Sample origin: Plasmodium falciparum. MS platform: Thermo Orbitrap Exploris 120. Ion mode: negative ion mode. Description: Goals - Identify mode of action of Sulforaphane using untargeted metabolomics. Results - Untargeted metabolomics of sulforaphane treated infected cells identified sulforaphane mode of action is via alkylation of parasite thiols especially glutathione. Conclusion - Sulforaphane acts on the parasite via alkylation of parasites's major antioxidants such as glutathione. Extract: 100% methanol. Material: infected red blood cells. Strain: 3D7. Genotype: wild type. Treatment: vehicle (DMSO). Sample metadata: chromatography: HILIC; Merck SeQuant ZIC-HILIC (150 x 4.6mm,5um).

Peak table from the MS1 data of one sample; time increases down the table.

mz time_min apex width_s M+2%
380.014 11.70 3.0e5 15 -
118.023 11.70 2.7e5 30 -
317.225 11.70 1.5e5 31 -
439.969 11.70 9.5e4 12 -
175.061 11.70 9.2e4 18 -
437.973 11.70 8.8e4 7 -
144.965 11.70 8.0e4 5 -
167.983 11.70 7.3e4 8 -
348.037 11.70 6.9e4 10 -
114.020 11.72 3.8e5 23 -
287.042 11.72 2.8e5 11 -
311.110 11.72 2.6e5 9 -
255.072 11.72 2.1e5 15 -
133.051 11.72 1.5e5 35 -
384.102 11.72 1.2e5 6 -
323.054 11.72 9.4e4 13 -
93.021 11.72 8.7e4 21 -
185.057 11.72 7.8e4 8 -
248.960 11.72 7.2e4 5 -
382.011 11.73 2.0e5 17 -
246.963 11.73 1.4e5 6 -
229.074 11.73 1.4e5 13 -
191.002 11.73 1.2e5 8 -
131.043 11.73 8.3e4 5 -
365.246 11.73 7.7e4 12 -
95.025 11.73 7.0e4 21 -
189.005 11.75 2.7e5 10 -
201.077 11.75 2.0e5 27 -
184.061 11.75 1.8e5 25 -
361.007 11.75 1.3e5 13 -
295.031 11.75 1.0e5 5 -
373.044 11.75 7.8e4 7 -
246.968 11.75 7.5e4 8 -
193.815 11.76 5.2e5 5 -
277.051 11.76 3.1e5 13 -
307.115 11.76 3.1e5 11 -
167.023 11.76 3.0e5 10 -
215.092 11.76 2.0e5 24 -
357.141 11.76 1.7e5 7 -
164.840 11.76 1.6e5 8 -
273.101 11.76 1.6e5 14 -
280.938 11.76 1.1e5 13 -
204.957 11.76 1.0e5 15 -
212.929 11.76 8.3e4 8 -
137.892 11.76 7.0e4 6 -
312.908 11.76 6.7e4 8 -
94.925 11.78 7.8e5 19 -
116.035 11.78 4.7e5 46 -
166.984 11.78 4.4e5 15 -
202.960 11.78 2.7e5 12 -
185.093 11.78 2.5e5 13 -
290.099 11.78 2.3e5 7 -
392.084 11.78 1.9e5 10 -
409.087 11.78 1.8e5 11 -
132.946 11.78 1.7e5 11 -
162.842 11.78 1.5e5 8 -
379.083 11.78 1.4e5 22 -
174.947 11.78 9.8e4 12 -
289.039 11.78 9.8e4 7 -
321.238 11.78 9.3e4 11 -
172.062 11.78 9.3e4 21 -
233.924 11.78 8.3e4 6 -
145.051 11.79 6.8e5 44 -
377.086 11.79 5.2e5 11 -
221.970 11.79 2.2e5 12 -
136.863 11.79 2.0e5 9 -
294.047 11.79 1.8e5 10 -
144.030 11.79 1.5e5 37 -
230.080 11.79 1.3e5 14 -
211.931 11.79 1.2e5 12 -
409.965 11.79 8.6e4 7 -
132.043 11.79 7.9e4 5 -
357.104 11.79 6.7e4 12 -
227.025 11.79 6.4e4 6 -
88.004 11.81 6.1e5 35 -
288.909 11.81 4.0e5 10 -
277.070 11.81 2.5e5 12 -
334.126 11.81 2.4e5 10 -
268.901 11.81 1.5e5 10 -
241.093 11.81 1.3e5 9 -
364.889 11.81 1.2e5 10 -
279.067 11.81 1.1e5 8 -
351.100 11.81 9.8e4 8 -
220.147 11.81 7.9e4 7 -
232.925 11.82 5.5e5 10 -
650.139 11.82 4.6e5 16 32
260.089 11.82 4.1e5 10 -
172.958 11.82 2.9e5 12 -
185.082 11.82 2.5e5 45 -
154.015 11.82 2.3e5 9 -
96.972 11.82 2.2e5 4 -
84.009 11.82 2.1e5 18 -
376.969 11.82 2.0e5 34 -
127.051 11.82 2.0e5 8 -
225.028 11.82 1.7e5 10 -
485.056 11.82 1.2e5 11 -
175.988 11.82 1.1e5 11 -
555.085 11.82 9.5e4 5 -
223.109 11.82 8.1e4 23 -
96.974 11.82 6.3e4 12 -
159.066 11.84 4.1e5 43 -
360.971 11.84 3.8e5 9 -
236.105 11.84 3.2e5 23 -
209.934 11.84 3.1e5 11 -
239.140 11.84 2.7e5 43 -
282.157 11.84 2.1e5 14 -
164.035 11.84 1.9e5 24 -
417.180 11.84 1.8e5 13 -
199.098 11.84 1.6e5 21 -
287.912 11.84 1.5e5 11 -
276.084 11.84 1.5e5 8 -
327.182 11.84 1.2e5 5 -
211.034 11.84 1.1e5 13 -
231.028 11.84 1.1e5 10 -
185.045 11.84 1.0e5 33 -
217.989 11.84 1.0e5 10 -
113.989 11.84 8.7e4 24 -
243.087 11.84 8.6e4 17 -
99.045 11.84 8.6e4 18 -
533.103 11.84 8.5e4 5 -
649.376 11.84 8.4e4 7 -
154.947 11.84 7.7e4 10 -
164.012 11.84 6.4e4 5 -
289.909 11.84 6.4e4 5 -
238.108 11.85 6.1e5 40 -
173.082 11.85 5.4e5 43 -
435.227 11.85 4.9e5 12 45
281.031 11.85 4.1e5 10 -
102.020 11.85 3.8e5 38 -
444.032 11.85 2.6e5 8 -
362.969 11.85 2.3e5 23 -
189.040 11.85 2.3e5 20 -
334.070 11.85 2.0e5 8 -
939.642 11.85 1.3e5 8 -
330.166 11.85 8.0e4 17 -
111.020 11.85 6.8e4 20 -
241.108 11.85 6.3e4 10 -
129.019 11.87 7.6e5 9 -
303.013 11.87 6.2e5 10 -
170.082 11.87 3.0e5 43 -
466.014 11.87 2.7e5 9 -
177.040 11.87 2.5e5 17 -
112.040 11.87 2.5e5 12 -
328.169 11.87 2.2e5 10 -
221.155 11.87 2.2e5 17 -
418.930 11.87 2.1e5 9 -
130.957 11.87 1.7e5 7 -
257.926 11.87 1.6e5 12 -
226.108 11.87 1.2e5 20 -
190.018 11.87 1.0e5 15 -
230.986 11.87 1.0e5 28 -
405.227 11.87 9.6e4 11 -
212.093 11.87 9.6e4 44 -
607.033 11.87 9.4e4 7 -
473.189 11.87 9.0e4 22 -
435.119 11.87 8.9e4 11 -
373.225 11.87 8.5e4 12 -
285.207 11.87 7.1e4 11 -
227.129 11.87 6.8e4 15 -
124.007 11.87 6.6e4 13 -
79.276 11.88 7.8e5 11 -
170.833 11.88 5.0e5 30 -
187.061 11.88 4.1e5 42 -
133.014 11.88 3.5e5 11 -
199.967 11.88 3.1e5 12 -
168.836 11.88 3.0e5 34 -
172.830 11.88 3.0e5 23 -
79.387 11.88 2.9e5 10 -
255.929 11.88 2.6e5 12 -
79.498 11.88 2.4e5 10 -
144.067 11.88 2.1e5 57 -
611.403 11.88 2.1e5 13 -
99.009 11.88 2.0e5 16 -
158.082 11.88 1.6e5 45 -
420.927 11.88 1.4e5 10 -
523.973 11.88 1.4e5 9 -
280.983 11.88 1.3e5 25 -
478.886 11.88 1.2e5 5 -
332.059 11.88 1.2e5 11 -
103.040 11.88 1.1e5 51 -
137.024 11.88 9.7e4 28 -
373.843 11.88 9.5e4 5 -
159.030 11.88 8.9e4 23 -
661.395 11.88 8.8e4 14 -
123.020 11.88 7.2e4 13 -
137.036 11.88 7.2e4 14 -
503.301 11.88 6.7e4 6 -
134.866 11.90 3.5e5 15 -
136.863 11.90 2.5e5 6 -
598.390 11.90 1.9e5 12 -
647.379 11.90 1.5e5 7 -
315.885 11.90 1.4e5 9 -
313.888 11.90 1.3e5 11 -
174.088 11.90 1.3e5 8 -
188.072 11.90 1.1e5 41 -
150.887 11.90 8.7e4 14 -
243.160 11.90 8.2e4 15 -
328.059 11.90 7.4e4 6 -
79.609 11.90 7.2e4 7 -
257.176 11.90 7.0e4 18 -
157.051 11.91 3.8e5 49 -
198.077 11.91 1.9e5 45 -
122.025 11.91 1.8e5 22 -
173.829 11.91 1.7e5 10 -
74.962 11.91 1.5e5 10 -
309.171 11.91 1.4e5 20 -
82.030 11.91 8.5e4 16 -
113.061 11.91 8.1e4 21 -
193.815 11.93 5.9e5 4 -
171.832 11.93 5.6e5 8 -
142.051 11.93 4.4e5 38 -
322.045 11.93 4.2e5 11 -
130.087 11.93 2.7e5 75 -
196.811 11.93 2.5e5 5 -
76.970 11.93 1.8e5 11 -
177.845 11.93 1.5e5 7 -
179.842 11.93 1.4e5 5 -
213.186 11.93 9.3e4 20 -
172.098 11.93 9.0e4 22 -
186.113 11.93 8.4e4 12 -
474.184 11.93 8.1e4 18 -
76.959 11.93 7.5e4 6 -
502.964 11.93 7.2e4 5 -
243.124 11.93 6.7e4 6 -
317.058 11.94 6.8e5 11 -
269.212 11.94 5.5e5 60 -
269.249 11.94 3.9e5 69 -
98.025 11.94 1.6e5 76 -
143.071 11.94 1.4e5 40 -
219.952 11.94 1.3e5 4 -
255.822 11.94 1.0e5 5 -
199.134 11.94 9.5e4 28 -
304.236 11.94 7.7e4 9 -
140.035 11.94 7.3e4 16 -
271.228 11.96 2.1e5 50 -
339.040 11.96 1.6e5 7 -
161.994 11.96 9.8e4 4 -
317.929 11.96 9.5e4 6 -
169.087 11.96 7.3e4 8 -
267.197 11.96 6.5e4 17 -
757.424 11.98 7.5e5 5 88
80.965 11.98 4.4e5 16 -
535.290 11.98 4.3e5 5 -
259.971 11.98 2.1e5 5 -
199.170 11.98 1.8e5 175 -
219.062 11.98 1.8e5 5 -
144.965 11.98 1.6e5 16 -
540.206 11.98 1.5e5 15 -
246.073 11.98 1.4e5 15 -
465.161 11.98 9.2e4 5 -
741.499 11.98 8.8e4 6 -
255.242 11.98 8.3e4 5 -
467.158 11.98 7.8e4 5 -
358.126 11.98 7.5e4 16 -
176.910 11.98 6.4e4 4 -
191.020 11.99 2.8e5 5 -
241.217 11.99 2.7e5 62 -
103.004 11.99 2.3e5 12 -
237.989 11.99 2.1e5 10 -
357.948 11.99 1.8e5 4 -
158.944 11.99 1.2e5 5 -
469.196 11.99 1.1e5 6 -
283.274 11.99 6.3e4 5 -
78.919 12.01 7.5e5 7 -
554.823 12.01 4.2e5 5 -
387.117 12.01 3.9e5 14 -
142.917 12.01 3.0e5 6 -
326.989 12.01 2.9e5 5 -
456.846 12.01 2.8e5 4 -
178.815 12.01 2.5e5 7 -
140.919 12.01 2.4e5 5 -
576.805 12.01 2.4e5 4 -
674.782 12.01 2.1e5 3 -
115.040 12.01 2.0e5 40 -
170.997 12.01 1.6e5 4 -
278.188 12.01 1.6e5 14 -
102.056 12.01 1.6e5 47 -
176.817 12.01 1.5e5 6 -
514.333 12.01 1.2e5 7 -
455.925 12.01 8.7e4 5 -
641.091 12.01 7.0e4 16 -
95.976 12.01 6.6e4 4 -
375.161 12.02 8.2e5 5 -
286.079 12.02 7.2e5 33 -
389.177 12.02 6.1e5 5 -
74.025 12.02 5.8e5 15 -
166.054 12.02 3.6e5 48 -
750.777 12.02 3.5e5 5 -
178.884 12.02 2.8e5 3 -
403.192 12.02 2.6e5 5 -
680.789 12.02 1.7e5 8 -
691.779 12.02 1.2e5 5 -
237.091 12.02 1.0e5 15 -
270.216 12.02 9.7e4 15 -
651.879 12.02 9.6e4 5 -
265.148 12.02 8.9e4 10 -
197.895 12.04 2.8e5 5 -
129.056 12.04 2.2e5 42 -
500.237 12.04 1.3e5 12 -
415.035 12.04 1.3e5 8 -
631.800 12.04 1.1e5 7 -
357.141 12.04 1.1e5 9 -
283.192 12.04 9.1e4 23 -
158.025 12.04 7.5e4 10 -
191.119 12.04 6.7e4 12 -
298.247 12.05 1.9e5 55 -
125.900 12.05 1.5e5 26 -
270.252 12.05 1.0e5 23 -
101.061 12.05 9.2e4 15 -
182.989 12.05 8.6e4 13 -
213.150 12.05 7.5e4 18 -
480.982 12.07 5.1e5 17 -
194.939 12.07 4.3e5 11 -
295.228 12.07 3.3e5 54 -
176.930 12.07 2.7e5 11 -
253.217 12.07 2.6e5 66 -
299.202 12.07 1.7e5 16 -
257.240 12.07 1.5e5 61 -
767.774 12.07 9.6e4 5 -
125.899 12.07 9.1e4 7 -
679.504 12.07 8.8e4 9 -
167.035 12.07 8.7e4 15 -
778.765 12.07 8.6e4 5 -
309.280 12.07 7.5e4 12 -
593.802 12.07 7.3e4 5 -
582.812 12.07 7.2e4 7 -
782.808 12.08 2.8e5 10 -
940.765 12.08 1.4e5 8 -
157.087 12.08 1.2e5 80 -
386.016 12.08 1.0e5 13 -
482.032 12.08 9.8e4 8 -
127.040 12.08 7.7e4 11 -
194.952 12.10 8.0e5 12 -
259.022 12.10 6.3e5 16 -
292.935 12.10 1.6e5 8 -
464.022 12.10 1.6e5 10 -
305.249 12.10 1.5e5 46 -
367.047 12.10 1.4e5 10 -
110.025 12.10 1.3e5 40 -
96.984 12.10 1.3e5 9 -
404.053 12.10 1.1e5 8 -
730.759 12.10 9.9e4 9 -
197.118 12.10 9.9e4 26 -
406.035 12.10 9.2e4 7 -
100.040 12.10 8.1e4 29 -
971.301 12.10 7.9e4 11 -
144.030 12.10 7.4e4 11 -
755.802 12.11 4.4e5 9 -
632.782 12.11 2.4e5 11 -
96.961 12.11 2.3e5 8 -
91.040 12.11 2.2e5 54 -
842.788 12.11 2.1e5 7 -
793.800 12.11 2.0e5 11 -
412.868 12.11 1.8e5 9 -
116.072 12.11 1.8e5 30 -
891.776 12.11 1.7e5 9 -
96.979 12.11 1.7e5 11 -
114.056 12.11 1.4e5 40 -
799.920 12.11 1.4e5 8 -
752.741 12.11 1.2e5 13 -
684.831 12.13 5.9e5 8 -
96.973 12.13 4.2e5 16 -
1000.744 12.13 2.3e5 10 -
744.811 12.13 1.8e5 7 -
951.755 12.13 1.5e5 9 -
218.933 12.13 1.4e5 14 -
791.321 12.13 1.1e5 10 -
256.910 12.13 1.1e5 9 -
490.882 12.13 8.3e4 8 -
949.320 12.13 7.4e4 8 -
610.800 12.14 6.6e5 11 -
701.943 12.14 6.2e5 9 -
446.011 12.14 3.0e5 12 -
392.904 12.14 2.6e5 6 -
913.758 12.14 2.2e5 12 -
543.988 12.14 1.9e5 9 -
625.935 12.14 1.9e5 6 -
314.893 12.14 1.8e5 10 -
897.896 12.14 1.7e5 7 -
776.478 12.14 1.7e5 13 -
316.869 12.14 1.7e5 7 -
368.041 12.14 1.6e5 8 -
311.296 12.14 1.6e5 36 -
311.223 12.14 1.6e5 17 -
851.343 12.14 1.4e5 5 -
93.020 12.14 1.3e5 11 -
802.353 12.14 1.0e5 10 -
360.141 12.14 7.6e4 25 -
804.790 12.16 7.4e5 11 -
902.767 12.16 4.2e5 12 -
414.886 12.16 3.6e5 11 -
815.781 12.16 3.0e5 9 -
853.779 12.16 2.8e5 12 -
312.464 12.16 2.3e5 6 -
301.217 12.16 1.9e5 21 -
292.934 12.16 1.6e5 6 -
263.976 12.16 1.6e5 10 -
398.886 12.16 1.6e5 8 -
194.958 12.16 1.5e5 11 -
339.327 12.16 1.0e5 27 -
